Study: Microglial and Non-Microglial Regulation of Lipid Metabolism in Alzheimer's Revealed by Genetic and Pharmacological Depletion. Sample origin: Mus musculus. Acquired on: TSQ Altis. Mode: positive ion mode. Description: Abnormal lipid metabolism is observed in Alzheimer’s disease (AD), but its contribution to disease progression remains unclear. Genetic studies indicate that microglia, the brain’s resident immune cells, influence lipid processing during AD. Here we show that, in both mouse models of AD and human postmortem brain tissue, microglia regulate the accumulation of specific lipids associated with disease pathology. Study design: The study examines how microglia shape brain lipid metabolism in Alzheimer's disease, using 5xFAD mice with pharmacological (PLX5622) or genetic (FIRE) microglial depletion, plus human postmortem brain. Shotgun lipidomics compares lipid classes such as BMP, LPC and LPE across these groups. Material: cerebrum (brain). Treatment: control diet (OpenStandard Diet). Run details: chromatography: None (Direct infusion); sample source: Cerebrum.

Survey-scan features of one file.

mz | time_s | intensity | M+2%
948.4 | 18 | 9.8e4 | -
536.0 | 19 | 1.8e5 | -
671.1 | 19 | 1.5e5 | -
958.7 | 19 | 1.0e5 | -
870.0 | 19 | 7.5e4 | -
846.1 | 20 | 9.6e4 | -
956.1 | 20 | 8.8e4 | -
951.1 | 20 | 8.6e4 | -
953.5 | 21 | 1.1e5 | -
977.4 | 21 | 9.0e4 | -
949.9 | 21 | 7.7e4 | -
987.6 | 22 | 1.7e5 | -
934.7 | 22 | 1.6e5 | -
655.1 | 22 | 1.6e5 | -
986.7 | 22 | 1.6e5 | -
961.8 | 22 | 1.4e5 | -
896.2 | 22 | 1.3e5 | -
947.5 | 22 | 9.3e4 | -
945.5 | 22 | 8.4e4 | -
934.2 | 22 | 7.3e4 | -
881.4 | 23 | 1.5e5 | -
920.7 | 23 | 1.2e5 | -
967.1 | 23 | 1.2e5 | -
898.4 | 23 | 1.1e5 | -
957.4 | 23 | 1.0e5 | -
826.5 | 48 | 1.6e5 | -
985.7 | 48 | 1.6e5 | -
848.8 | 48 | 8.1e4 | -
906.5 | 49 | 1.7e5 | -
941.5 | 49 | 1.4e5 | -
913.5 | 49 | 9.7e4 | -
944.5 | 49 | 7.4e4 | -
994.5 | 49 | 5.3e4 | -
558.3 | 50 | 1.8e5 | -
638.3 | 50 | 1.7e5 | -
586.3 | 50 | 1.7e5 | -
892.1 | 50 | 1.2e5 | -
929.0 | 51 | 7.0e4 | -
871.7 | 51 | 5.8e4 | -
922.2 | 51 | 4.5e4 | -
916.7 | 51 | 4.5e4 | -
863.3 | 52 | 6.4e4 | -
936.0 | 53 | 1.8e4 | -
641.0 | 54 | 9.6e4 | -
509.7 | 54 | 6.2e4 | -
996.3 | 55 | 1.8e4 | -
555.8 | 56 | 6.9e4 | -
585.1 | 56 | 6.6e4 | -
958.0 | 56 | 2.1e4 | -
513.1 | 58 | 5.3e4 | -
662.0 | 58 | 3.5e4 | -
648.1 | 301 | 1.8e5 | -
642.5 | 301 | 1.4e5 | -
950.6 | 302 | 1.7e5 | -
965.3 | 302 | 1.4e5 | -
626.5 | 302 | 1.4e5 | -
937.3 | 302 | 1.3e5 | -
625.8 | 303 | 1.8e5 | -
900.0 | 303 | 1.7e5 | -
908.3 | 303 | 1.7e5 | -
891.4 | 303 | 1.7e5 | -
962.2 | 303 | 1.7e5 | -
996.0 | 303 | 1.6e5 | -
639.2 | 303 | 1.5e5 | -
641.0 | 303 | 1.5e5 | -
635.0 | 303 | 1.2e5 | -
874.8 | 304 | 1.8e5 | -
713.1 | 304 | 1.7e5 | -
918.7 | 304 | 1.7e5 | -
981.3 | 304 | 1.7e5 | -
616.8 | 304 | 1.5e5 | -
709.1 | 304 | 1.5e5 | -
925.4 | 305 | 1.7e5 | -
644.8 | 305 | 1.2e5 | -
650.3 | 305 | 1.2e5 | -
979.2 | 305 | 1.0e5 | -
607.0 | 305 | 1.5e5 | -
993.1 | 305 | 1.4e5 | -
642.7 | 306 | 1.7e5 | -
956.5 | 306 | 1.7e5 | -
664.7 | 306 | 1.4e5 | -
684.9 | 306 | 1.4e5 | -
980.5 | 307 | 1.8e5 | -
972.5 | 307 | 1.8e5 | -
921.0 | 307 | 1.7e5 | -
901.2 | 307 | 1.7e5 | -
664.2 | 307 | 1.6e5 | -
879.2 | 308 | 1.7e5 | -
720.0 | 308 | 1.7e5 | -
641.9 | 308 | 1.6e5 | -
928.7 | 308 | 1.5e5 | -
959.9 | 309 | 1.8e5 | -
718.2 | 309 | 1.8e5 | -
627.1 | 309 | 1.8e5 | -
607.9 | 309 | 1.6e5 | -
619.6 | 310 | 1.8e5 | -
982.1 | 311 | 1.7e5 | -
947.3 | 312 | 1.8e5 | -
994.3 | 312 | 1.7e5 | -
979.3 | 312 | 1.2e5 | -
